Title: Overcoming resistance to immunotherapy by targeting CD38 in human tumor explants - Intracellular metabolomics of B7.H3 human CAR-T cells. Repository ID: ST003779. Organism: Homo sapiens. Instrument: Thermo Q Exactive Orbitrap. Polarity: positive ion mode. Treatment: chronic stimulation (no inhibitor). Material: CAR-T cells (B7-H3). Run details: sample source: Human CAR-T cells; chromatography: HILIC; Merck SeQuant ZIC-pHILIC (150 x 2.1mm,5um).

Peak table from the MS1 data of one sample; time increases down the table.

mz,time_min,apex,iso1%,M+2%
193.109,4.42,1.4e6,-,-
155.093,4.42,1.2e6,-,-
87.092,4.42,8.2e5,-,-
123.067,4.42,7.9e5,-,-
144.113,4.42,7.4e5,-,-
180.024,4.42,6.5e5,-,-
137.059,4.42,4.3e5,-,-
190.071,4.42,3.4e5,-,-
242.284,4.42,2.3e5,-,-
143.076,4.44,9.4e5,-,-
375.099,4.44,5.7e5,-,-
143.089,4.44,4.1e5,-,-
85.076,4.46,2.0e6,-,-
340.114,4.46,1.2e6,20,-
127.039,4.46,7.1e5,-,-
156.085,4.46,4.4e5,-,-
237.087,4.46,3.2e5,-,-
167.045,4.46,2.8e5,-,-
392.288,4.46,2.8e5,-,-
297.108,4.48,2.2e6,-,-
141.066,4.48,1.8e6,-,-
199.072,4.48,8.3e5,-,-
101.071,4.50,2.0e6,-,-
217.082,4.50,2.0e6,-,-
139.098,4.50,9.7e5,-,-
103.087,4.50,8.2e5,-,-
143.077,4.50,6.5e5,-,-
139.050,4.50,6.5e5,-,-
282.109,4.50,6.5e5,-,-
99.092,4.50,3.4e5,-,-
200.103,4.51,9.6e5,-,-
254.114,4.51,6.5e5,-,-
215.075,4.51,6.3e5,-,-
290.123,4.51,3.6e5,-,-
122.071,4.53,2.2e6,-,-
136.087,4.53,2.0e6,-,-
163.098,4.53,1.7e6,-,-
164.082,4.53,1.6e6,-,-
149.082,4.53,1.3e6,-,-
261.108,4.53,1.2e6,15,-
